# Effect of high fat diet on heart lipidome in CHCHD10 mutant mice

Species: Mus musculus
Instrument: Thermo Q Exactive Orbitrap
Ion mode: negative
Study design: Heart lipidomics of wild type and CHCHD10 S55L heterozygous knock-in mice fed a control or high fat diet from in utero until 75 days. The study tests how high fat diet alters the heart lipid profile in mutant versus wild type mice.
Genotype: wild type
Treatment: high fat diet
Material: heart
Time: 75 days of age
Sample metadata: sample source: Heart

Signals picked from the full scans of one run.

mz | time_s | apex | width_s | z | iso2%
813.5395 | 1239 | 1.1e5 | 14 | - | -
996.6168 | 1239 | 8.0e4 | 11 | 1 | -
845.6480 | 1239 | 7.8e4 | 9 | - | -
948.5305 | 1239 | 4.4e4 | 14 | - | -
1373.8439 | 1239 | 4.0e4 | 8 | - | -
777.6389 | 1239 | 3.8e4 | 8 | - | -
928.6277 | 1240 | 3.6e5 | 11 | 1 | 24
914.5519 | 1240 | 2.9e5 | 12 | 1 | -
877.6299 | 1240 | 2.8e5 | 11 | 1 | 19
695.5478 | 1240 | 1.1e5 | 11 | 1 | -
936.6715 | 1240 | 8.2e4 | 9 | 1 | -
945.6164 | 1240 | 6.7e4 | 7 | 1 | -
787.5234 | 1240 | 6.3e4 | 11 | 1 | -
1580.1373 | 1240 | 5.0e4 | 6 | 1 | -
918.5889 | 1240 | 4.6e4 | 22 | - | -
405.0169 | 1240 | 4.2e4 | 6 | - | -
1078.6270 | 1240 | 3.8e4 | 9 | - | -
1367.9821 | 1240 | 3.8e4 | 21 | - | -
976.5231 | 1240 | 3.7e4 | 6 | - | -
786.5208 | 1240 | 3.5e4 | 7 | - | -
841.5727 | 1241 | 2.5e5 | 9 | 1 | -
688.5891 | 1241 | 1.9e5 | 12 | 1 | -
851.6149 | 1241 | 1.7e5 | 11 | 1 | 23
770.5335 | 1241 | 1.6e5 | 9 | 1 | -
1010.6413 | 1241 | 1.3e5 | 9 | 1 | -
705.5803 | 1241 | 1.3e5 | 8 | 1 | -
692.3414 | 1241 | 9.4e4 | 8 | - | -
889.6710 | 1241 | 8.9e4 | 8 | - | -
1061.6409 | 1241 | 8.7e4 | 9 | 1 | -
1451.8615 | 1241 | 6.9e4 | 9 | 1 | -
1198.8037 | 1241 | 5.7e4 | 8 | - | -
1508.1424 | 1241 | 5.5e4 | 7 | 1 | 98
1055.6232 | 1241 | 5.4e4 | 6 | - | -
1337.8650 | 1241 | 5.0e4 | 11 | 1 | -
909.5398 | 1241 | 5.0e4 | 8 | - | -
1531.1318 | 1241 | 4.0e4 | 11 | - | -
923.5052 | 1241 | 4.0e4 | 5 | - | -
944.6020 | 1241 | 3.6e4 | 6 | - | -
797.6490 | 1242 | 4.6e5 | 11 | 1 | 17
1591.2529 | 1242 | 4.1e5 | 9 | 1 | 57
993.6513 | 1242 | 4.0e5 | 11 | 1 | 19
796.5484 | 1242 | 3.4e5 | 9 | 1 | -
872.6844 | 1242 | 2.4e5 | 9 | 1 | -
902.6110 | 1242 | 1.8e5 | 11 | 1 | -
1558.1572 | 1242 | 1.3e5 | 7 | 1 | 66
850.6065 | 1242 | 1.2e5 | 21 | - | -
862.5381 | 1242 | 1.2e5 | 7 | - | -
1002.6005 | 1242 | 8.8e4 | 12 | 1 | -
214.4219 | 1242 | 7.3e4 | 9 | - | -
959.6437 | 1242 | 7.2e4 | 9 | - | -
1400.8642 | 1242 | 5.7e4 | 7 | 1 | -
1595.2166 | 1242 | 4.9e4 | 5 | - | -
838.5269 | 1242 | 4.6e4 | 8 | - | -
926.5100 | 1242 | 4.6e4 | 9 | - | -
800.6215 | 1242 | 4.5e4 | 13 | - | -
1166.7795 | 1242 | 4.1e4 | 6 | - | -
966.5136 | 1242 | 3.9e4 | 9 | - | -
214.6727 | 1242 | 3.5e4 | 7 | - | -
942.6526 | 1243 | 3.7e5 | 11 | 1 | 17
909.6456 | 1243 | 1.0e5 | 9 | - | -
1542.2419 | 1243 | 9.7e4 | 7 | - | -
998.7542 | 1243 | 8.0e4 | 13 | 1 | -
819.6605 | 1243 | 7.5e4 | 9 | - | -
965.6615 | 1243 | 7.0e4 | 6 | - | -
814.5428 | 1243 | 6.1e4 | 11 | - | -
1009.6258 | 1243 | 5.8e4 | 8 | - | -
919.5996 | 1243 | 4.3e4 | 5 | - | -
207.1389 | 1243 | 3.5e4 | 27 | - | -
870.6231 | 1244 | 1.4e5 | 15 | - | -
941.6367 | 1244 | 1.4e5 | 11 | - | -
857.6089 | 1244 | 1.3e5 | 18 | - | -
987.6355 | 1244 | 1.2e5 | 11 | 1 | 14
970.6013 | 1244 | 5.2e4 | 13 | - | -
910.6548 | 1246 | 1.7e5 | 10 | - | -
815.6467 | 1246 | 4.9e4 | 9 | - | -
1012.6486 | 1246 | 3.8e4 | 7 | - | -
784.5863 | 1246 | 3.8e4 | 22 | - | -
863.6891 | 1247 | 2.9e5 | 9 | 1 | 16
1565.2364 | 1247 | 2.8e5 | 9 | 1 | 66
1515.2205 | 1247 | 8.1e4 | 8 | 1 | -
750.5822 | 1247 | 7.4e4 | 9 | 1 | -
920.6768 | 1247 | 4.4e4 | 8 | - | -
1018.7478 | 1247 | 3.4e4 | 9 | - | -
1283.8084 | 1247 | 3.3e4 | 7 | - | -
846.6682 | 1248 | 4.1e5 | 9 | - | -
872.6237 | 1248 | 5.1e4 | 11 | - | -
693.5470 | 1248 | 3.4e4 | 8 | - | -
207.9179 | 1249 | 1.3e5 | 11 | - | -
945.6415 | 1249 | 9.4e4 | 8 | - | -
814.6412 | 1249 | 9.1e4 | 11 | - | -
979.5917 | 1249 | 6.3e4 | 11 | 1 | -
832.2980 | 1249 | 6.0e4 | 8 | - | -
915.6259 | 1250 | 3.0e5 | 18 | - | -
704.5616 | 1250 | 2.3e5 | 8 | 1 | -
976.5855 | 1250 | 1.2e5 | 13 | 1 | -
709.5630 | 1250 | 6.9e4 | 25 | - | -
208.1687 | 1250 | 5.7e4 | 9 | - | -
1097.8293 | 1250 | 5.4e4 | 11 | - | -
1040.7278 | 1250 | 5.1e4 | 11 | 1 | -
990.6343 | 1250 | 5.0e4 | 8 | 1 | -
1517.2310 | 1250 | 5.0e4 | 9 | - | -
831.0453 | 1250 | 4.9e4 | 7 | 1 | -
676.5574 | 1250 | 4.8e4 | 7 | - | -
1051.5974 | 1250 | 4.5e4 | 11 | - | -
831.5962 | 1251 | 3.0e5 | 12 | - | -
889.6192 | 1251 | 2.9e5 | 13 | 1 | 40
984.6258 | 1251 | 2.4e5 | 16 | 1 | 23
883.6296 | 1251 | 1.9e5 | 13 | 1 | -
961.6190 | 1251 | 1.8e5 | 12 | 1 | 23
972.7409 | 1251 | 1.6e5 | 9 | 1 | 26
894.6224 | 1251 | 1.1e5 | 11 | 1 | -
906.6106 | 1251 | 9.5e4 | 17 | - | -
883.6927 | 1251 | 8.4e4 | 12 | 1 | -
723.5790 | 1251 | 7.9e4 | 18 | - | -
1044.5731 | 1251 | 5.0e4 | 12 | - | -
782.5999 | 1253 | 4.3e5 | 12 | 1 | -
912.6716 | 1253 | 1.1e5 | 11 | - | -
983.6120 | 1253 | 1.0e5 | 19 | - | -
816.5920 | 1253 | 9.7e4 | 9 | - | -
1018.5963 | 1253 | 8.2e4 | 14 | 1 | 36
974.5973 | 1253 | 6.7e4 | 12 | 1 | -
1029.6038 | 1253 | 6.4e4 | 13 | 1 | -
749.5953 | 1253 | 6.1e4 | 14 | - | -
242.1765 | 1253 | 5.6e4 | 79 | - | -
946.6439 | 1253 | 4.5e4 | 11 | 1 | -
908.6084 | 1253 | 4.3e4 | 12 | - | -
807.6117 | 1254 | 4.9e5 | 9 | 1 | 7
1541.2392 | 1254 | 1.8e5 | 7 | 1 | 45
933.6301 | 1254 | 1.6e5 | 14 | 1 | -
849.5877 | 1254 | 1.5e5 | 11 | - | -
957.6062 | 1254 | 1.0e5 | 13 | 1 | -
870.6658 | 1254 | 1.0e5 | 9 | - | -
1216.7876 | 1254 | 7.3e4 | 18 | - | -
1479.9553 | 1254 | 6.5e4 | 21 | 1 | 81
843.5900 | 1254 | 5.8e4 | 13 | - | -
932.6188 | 1254 | 5.3e4 | 25 | - | -
481.3327 | 1254 | 4.3e4 | 38 | - | -
1025.5949 | 1254 | 3.9e4 | 13 | - | -
978.6011 | 1254 | 3.9e4 | 11 | - | -
283.2646 | 1254 | 3.8e4 | 73 | - | -
822.5663 | 1255 | 4.7e5 | 9 | 1 | -
1035.6244 | 1255 | 1.5e5 | 13 | 1 | 25
1052.6128 | 1255 | 1.1e5 | 15 | - | -
798.5637 | 1255 | 5.8e4 | 14 | 1 | -
1103.6118 | 1255 | 4.4e4 | 11 | - | -
1000.6051 | 1255 | 4.2e4 | 12 | - | -
905.5992 | 1255 | 3.8e4 | 8 | - | -
1011.6459 | 1255 | 3.4e4 | 10 | - | -
886.6553 | 1256 | 3.3e5 | 25 | 1 | 27
612.5584 | 1256 | 2.4e5 | 8 | 1 | -
629.5487 | 1256 | 2.0e5 | 10 | 1 | -
890.5513 | 1256 | 1.3e5 | 8 | 1 | -
792.5930 | 1256 | 8.4e4 | 11 | 1 | -
1001.6139 | 1256 | 6.4e4 | 13 | 1 | -
907.6144 | 1256 | 5.8e4 | 12 | - | -
1120.5981 | 1256 | 3.6e4 | 8 | - | -
839.5554 | 1257 | 2.3e5 | 11 | 1 | -
865.5716 | 1257 | 1.1e5 | 13 | - | -
817.5706 | 1257 | 8.1e4 | 7 | 1 | -
907.5442 | 1257 | 5.6e4 | 8 | - | -
1163.7516 | 1257 | 4.8e4 | 16 | - | -
958.5424 | 1257 | 3.5e4 | 6 | - | -
830.6085 | 1258 | 3.1e5 | 8 | - | -
1189.7683 | 1258 | 1.5e5 | 30 | 1 | 29
769.6246 | 1258 | 1.3e5 | 8 | 1 | -
1053.6169 | 1258 | 4.2e4 | 13 | - | -
898.5955 | 1258 | 3.9e4 | 8 | - | -
959.6464 | 1258 | 3.7e4 | 16 | - | -
1068.7666 | 1258 | 3.6e4 | 10 | 1 | -
844.6546 | 1260 | 1.8e5 | 10 | 1 | -
1463.9615 | 1260 | 1.7e5 | 25 | 1 | -
614.5296 | 1262 | 2.6e5 | 10 | 1 | 31
798.6039 | 1262 | 2.5e5 | 13 | 1 | 16
857.5677 | 1262 | 1.4e5 | 10 | 1 | -
692.5457 | 1262 | 6.8e4 | 10 | 1 | -
725.6067 | 1262 | 6.6e4 | 10 | - | -
922.6941 | 1262 | 5.4e4 | 8 | 1 | -
866.5906 | 1262 | 5.1e4 | 30 | - | -
887.5572 | 1262 | 3.6e4 | 31 | - | -
872.5808 | 1263 | 3.1e5 | 10 | 1 | -
737.5957 | 1263 | 1.9e5 | 14 | 1 | 17
889.5705 | 1263 | 1.7e5 | 11 | 1 | -
726.5827 | 1263 | 1.0e5 | 11 | 1 | -
940.5681 | 1263 | 9.1e4 | 10 | 1 | -
848.6189 | 1263 | 8.1e4 | 8 | 1 | -
908.5635 | 1263 | 6.4e4 | 10 | 1 | -
835.5838 | 1263 | 4.8e4 | 10 | 1 | -
888.5584 | 1263 | 3.7e4 | 14 | - | -
830.5450 | 1263 | 3.5e4 | 11 | - | -
840.5767 | 1264 | 2.4e5 | 10 | 1 | 21
824.5760 | 1264 | 7.3e4 | 18 | 1 | -
1215.7840 | 1264 | 6.3e4 | 21 | - | -
862.5540 | 1264 | 6.2e4 | 12 | - | -
708.6165 | 1264 | 6.2e4 | 10 | 1 | -
724.5780 | 1264 | 4.6e4 | 20 | - | -
1008.5553 | 1264 | 3.5e4 | 10 | - | -
763.6112 | 1266 | 3.6e5 | 16 | 1 | 14
673.5750 | 1266 | 3.3e5 | 14 | 1 | 8
656.5850 | 1266 | 3.2e5 | 11 | 1 | 11
757.5961 | 1266 | 2.8e5 | 11 | 1 | -
743.6095 | 1266 | 1.3e5 | 10 | 1 | -
646.5562 | 1266 | 1.2e5 | 11 | 1 | 22
814.5602 | 1266 | 8.2e4 | 11 | 1 | -
867.5916 | 1266 | 7.3e4 | 12 | - | -
907.6956 | 1266 | 6.2e4 | 13 | 1 | -
676.5895 | 1266 | 5.6e4 | 19 | 1 | -
693.5800 | 1266 | 5.2e4 | 20 | 1 | -
957.5572 | 1266 | 5.1e4 | 10 | 1 | -
925.5545 | 1266 | 4.7e4 | 7 | 1 | -
882.5471 | 1266 | 3.6e4 | 7 | - | -
974.5478 | 1266 | 3.5e4 | 10 | - | -
822.6038 | 1267 | 3.1e5 | 10 | 1 | -
723.5370 | 1267 | 2.0e5 | 8 | 1 | 17
876.6827 | 1267 | 1.5e5 | 11 | - | -
1004.7279 | 1267 | 5.8e4 | 10 | 1 | -
944.6690 | 1267 | 5.6e4 | 10 | - | -
1031.7342 | 1267 | 4.8e4 | 13 | 1 | -
1485.9432 | 1267 | 3.6e4 | 19 | 1 | 65
1180.7961 | 1268 | 1.2e5 | 10 | 1 | 25
928.6828 | 1268 | 9.1e4 | 10 | 1 | -
742.5773 | 1268 | 7.4e4 | 11 | - | -
896.6783 | 1268 | 5.3e4 | 8 | 1 | -
653.5855 | 1268 | 4.2e4 | 10 | - | -
650.5743 | 1269 | 4.5e5 | 11 | 1 | 12
667.5646 | 1269 | 4.2e5 | 11 | 1 | 12
871.6637 | 1269 | 1.7e5 | 8 | 1 | -
640.5456 | 1269 | 1.3e5 | 11 | - | -
922.6581 | 1269 | 6.6e4 | 7 | 1 | -
939.6810 | 1270 | 5.2e4 | 11 | 1 | -
792.5938 | 1272 | 9.0e4 | 8 | - | -
824.6170 | 1272 | 7.7e4 | 11 | 1 | -
1461.9466 | 1272 | 4.5e4 | 24 | 1 | -
871.6948 | 1273 | 3.1e5 | 11 | 1 | 14
789.6270 | 1273 | 2.6e5 | 16 | 1 | 16
850.6652 | 1273 | 1.5e5 | 11 | 1 | -
612.5578 | 1273 | 1.4e5 | 7 | 1 | -
629.5489 | 1273 | 1.1e5 | 11 | 1 | -
951.7519 | 1273 | 6.6e4 | 17 | 1 | -
918.6539 | 1273 | 6.4e4 | 10 | 1 | -
894.6966 | 1273 | 5.8e4 | 7 | 1 | -
877.7055 | 1274 | 3.7e5 | 11 | 1 | 20
945.6936 | 1274 | 7.0e4 | 7 | 1 | -
902.6685 | 1274 | 6.9e4 | 10 | - | -
823.6488 | 1274 | 4.7e4 | 12 | - | -
818.6302 | 1275 | 3.1e5 | 10 | 1 | -
896.6441 | 1275 | 1.8e5 | 8 | - | -
856.6251 | 1275 | 1.5e5 | 8 | 1 | -
988.6128 | 1275 | 5.5e4 | 13 | 1 | -
930.6549 | 1276 | 4.4e5 | 11 | 1 | 15
897.6472 | 1276 | 1.7e5 | 11 | 1 | -
920.6270 | 1276 | 9.7e4 | 14 | 1 | 43
1066.6291 | 1276 | 8.6e4 | 11 | 1 | -
949.7376 | 1276 | 8.5e4 | 18 | 1 | -
971.6235 | 1276 | 8.2e4 | 12 | 1 | -
975.6357 | 1276 | 7.5e4 | 10 | 1 | -
990.6051 | 1276 | 6.4e4 | 10 | 1 | -
997.6276 | 1276 | 6.1e4 | 11 | - | -
1015.6314 | 1276 | 5.8e4 | 10 | 1 | -
782.6525 | 1276 | 4.9e4 | 7 | - | -
675.6675 | 1276 | 4.6e4 | 13 | 1 | -
1134.6176 | 1276 | 4.2e4 | 11 | - | -
1039.6121 | 1276 | 4.1e4 | 11 | - | -
959.6582 | 1276 | 4.0e4 | 10 | 1 | -
981.6527 | 1278 | 4.1e5 | 11 | 1 | 18
785.6496 | 1278 | 2.6e5 | 11 | 1 | 13
903.6360 | 1278 | 1.8e5 | 11 | 1 | 44
998.6424 | 1278 | 1.8e5 | 11 | 1 | 15
947.6456 | 1278 | 1.5e5 | 8 | 1 | -
1049.6404 | 1278 | 1.3e5 | 11 | 1 | -
929.6382 | 1278 | 1.0e5 | 11 | - | -
986.7567 | 1278 | 6.3e4 | 12 | 1 | -
1043.6237 | 1278 | 4.5e4 | 12 | 1 | -
977.7676 | 1278 | 4.3e4 | 18 | 1 | -
1032.6204 | 1278 | 4.1e4 | 10 | 1 | -
211.4219 | 1278 | 3.8e4 | 10 | - | -
976.7541 | 1278 | 3.3e4 | 23 | - | -
1055.7353 | 1279 | 7.2e4 | 11 | 1 | -
1117.6309 | 1279 | 5.3e4 | 11 | 1 | -
726.6280 | 1279 | 4.7e4 | 11 | 1 | -
632.8875 | 1280 | 1.1e5 | 21 | - | -
636.8799 | 1280 | 7.6e4 | 21 | 1 | -
717.6012 | 1280 | 6.1e4 | 10 | 1 | -
706.5286 | 1280 | 5.6e4 | 6 | - | -
992.7442 | 1280 | 4.8e4 | 11 | 1 | -
604.8904 | 1280 | 4.6e4 | 14 | 1 | -
768.5926 | 1280 | 3.9e4 | 14 | 1 | -
618.8876 | 1280 | 3.4e4 | 31 | - | -
830.6095 | 1281 | 4.3e5 | 10 | 1 | -
634.8827 | 1281 | 2.4e5 | 19 | - | -
891.5871 | 1281 | 1.6e5 | 10 | 1 | -
473.2835 | 1281 | 8.3e4 | 14 | 1 | -
893.6677 | 1281 | 7.5e4 | 6 | 1 | -
966.7273 | 1281 | 7.1e4 | 16 | 1 | -
271.0551 | 1281 | 7.1e4 | 91 | - | -
254.0650 | 1281 | 6.6e4 | 96 | - | -
603.8935 | 1281 | 6.0e4 | 19 | - | -
869.6059 | 1281 | 5.9e4 | 10 | - | -
627.5321 | 1281 | 5.8e4 | 11 | - | -
679.5095 | 1281 | 5.6e4 | 7 | - | -
898.5980 | 1281 | 4.3e4 | 10 | 1 | -
804.3753 | 1281 | 3.8e4 | 10 | 1 | 110
683.5310 | 1281 | 3.4e4 | 7 | - | -
820.6467 | 1282 | 4.3e5 | 11 | 1 | 14
874.5967 | 1282 | 2.6e5 | 11 | 1 | -
942.5845 | 1282 | 7.5e4 | 11 | 1 | -
769.3538 | 1282 | 6.6e4 | 6 | - | -
888.6337 | 1282 | 5.4e4 | 8 | 1 | -
962.6897 | 1282 | 4.1e4 | 8 | 1 | -
713.6067 | 1282 | 3.8e4 | 7 | - | -
378.1539 | 1282 | 3.5e4 | 81 | - | -
959.5752 | 1282 | 3.3e4 | 10 | 1 | -
754.3584 | 1284 | 4.9e4 | 11 | 1 | 91
896.6818 | 1284 | 4.5e4 | 10 | 1 | -
570.9027 | 1284 | 4.2e4 | 23 | - | -
635.8833 | 1285 | 1.0e5 | 20 | - | -
780.3746 | 1285 | 9.7e4 | 10 | 1 | 91
601.8968 | 1285 | 6.5e4 | 20 | - | -
600.8975 | 1285 | 5.5e4 | 25 | - | -
975.7526 | 1285 | 4.6e4 | 24 | - | -
687.5910 | 1286 | 4.0e4 | 23 | - | -
248.9608 | 1288 | 3.5e4 | 37 | - | -
1018.7440 | 1290 | 9.7e4 | 11 | 1 | -
876.6139 | 1290 | 8.5e4 | 9 | 1 | -
786.6046 | 1290 | 3.7e4 | 9 | - | -
717.4331 | 1291 | 1.4e5 | 9 | 1 | 69
753.4101 | 1291 | 7.7e4 | 9 | 1 | -
893.6036 | 1291 | 7.6e4 | 10 | 1 | -
727.4628 | 1291 | 5.8e4 | 8 | 1 | -
596.5637 | 1291 | 5.7e4 | 8 | - | -
1031.7343 | 1291 | 5.1e4 | 9 | 1 | -
845.6118 | 1291 | 4.1e4 | 14 | - | -
871.6210 | 1291 | 3.7e4 | 11 | - | -
1487.9572 | 1291 | 3.6e4 | 11 | 1 | -
690.5440 | 1291 | 3.4e4 | 6 | - | -
706.5615 | 1292 | 4.2e5 | 9 | 1 | 10
592.5664 | 1292 | 2.5e5 | 8 | 1 | 11
752.5520 | 1292 | 1.6e5 | 9 | 1 | -
755.4078 | 1292 | 8.9e4 | 8 | 1 | 29
737.4910 | 1292 | 7.5e4 | 7 | 1 | -
834.6312 | 1292 | 6.4e4 | 13 | - | -
779.6526 | 1292 | 5.9e4 | 11 | 1 | -
904.7456 | 1292 | 4.0e4 | 9 | 1 | -
805.5899 | 1293 | 6.1e4 | 13 | - | -
1467.9808 | 1293 | 5.6e4 | 61 | - | -
836.6178 | 1293 | 5.6e4 | 7 | - | -
1491.9910 | 1293 | 3.9e4 | 13 | 1 | -
1191.7848 | 1293 | 3.3e4 | 15 | 1 | -
888.6715 | 1294 | 2.4e5 | 13 | 1 | -
824.5810 | 1294 | 1.5e5 | 9 | 1 | -
841.5712 | 1294 | 1.1e5 | 9 | 1 | -
815.5551 | 1294 | 8.6e4 | 11 | 1 | -
622.5790 | 1294 | 5.9e4 | 9 | - | -
830.6736 | 1294 | 5.0e4 | 7 | - | -
892.5678 | 1294 | 5.0e4 | 7 | - | -
644.5963 | 1294 | 4.4e4 | 9 | - | -
670.6008 | 1294 | 4.4e4 | 9 | - | -
918.7620 | 1294 | 4.0e4 | 7 | 1 | -
1044.7656 | 1294 | 3.9e4 | 12 | - | -
798.5646 | 1296 | 1.2e5 | 9 | 1 | -
759.5984 | 1296 | 9.1e4 | 7 | - | -
743.4486 | 1296 | 5.2e4 | 7 | - | -
902.6980 | 1296 | 5.1e4 | 13 | - | -
745.4476 | 1296 | 5.0e4 | 6 | - | -
819.5880 | 1296 | 4.2e4 | 12 | - | -
879.6469 | 1296 | 3.9e4 | 8 | - | -
1026.7542 | 1296 | 3.8e4 | 11 | - | -
905.6624 | 1296 | 3.4e4 | 13 | - | -
706.9405 | 1296 | 3.4e4 | 110 | - | -
938.6875 | 1297 | 1.0e5 | 9 | 1 | 25
618.5817 | 1297 | 7.6e4 | 11 | 1 | -
720.3718 | 1297 | 5.1e4 | 9 | - | -
872.6402 | 1298 | 2.9e5 | 12 | 1 | 15
885.7079 | 1298 | 1.9e5 | 11 | 1 | 19
763.5086 | 1298 | 3.4e4 | 12 | - | -
842.6744 | 1299 | 4.5e5 | 8 | 1 | 14
874.7009 | 1299 | 2.7e5 | 9 | 1 | -
848.6958 | 1299 | 1.1e5 | 9 | - | -
891.6863 | 1299 | 9.6e4 | 9 | 1 | -
864.6665 | 1299 | 7.9e4 | 13 | 1 | -
910.6625 | 1299 | 6.5e4 | 7 | - | -
361.1638 | 1299 | 3.9e4 | 90 | - | -
1007.7338 | 1300 | 4.1e5 | 9 | 1 | 27
799.6654 | 1300 | 3.8e5 | 11 | 1 | 17
917.6514 | 1300 | 3.0e5 | 12 | 1 | 44
985.6380 | 1300 | 1.2e5 | 12 | - | -
911.6621 | 1300 | 1.2e5 | 11 | 1 | -
1033.7488 | 1300 | 1.1e5 | 14 | 1 | 32
935.6458 | 1300 | 9.4e4 | 12 | 1 | -
1001.7772 | 1300 | 7.2e4 | 10 | 1 | -
907.6230 | 1300 | 4.3e4 | 12 | 1 | -
1028.6306 | 1300 | 4.1e4 | 11 | - | -
1079.6299 | 1300 | 3.7e4 | 11 | - | -
749.5891 | 1301 | 4.7e5 | 8 | 1 | 19
943.6529 | 1301 | 1.6e5 | 10 | - | -
1029.6479 | 1301 | 1.1e5 | 12 | 1 | -
989.6514 | 1301 | 1.0e5 | 11 | 1 | -
1011.6399 | 1301 | 7.8e4 | 11 | - | -
214.9259 | 1301 | 6.0e4 | 11 | - | -
973.6728 | 1301 | 5.4e4 | 10 | 1 | 48
1076.7722 | 1301 | 5.3e4 | 6 | - | -
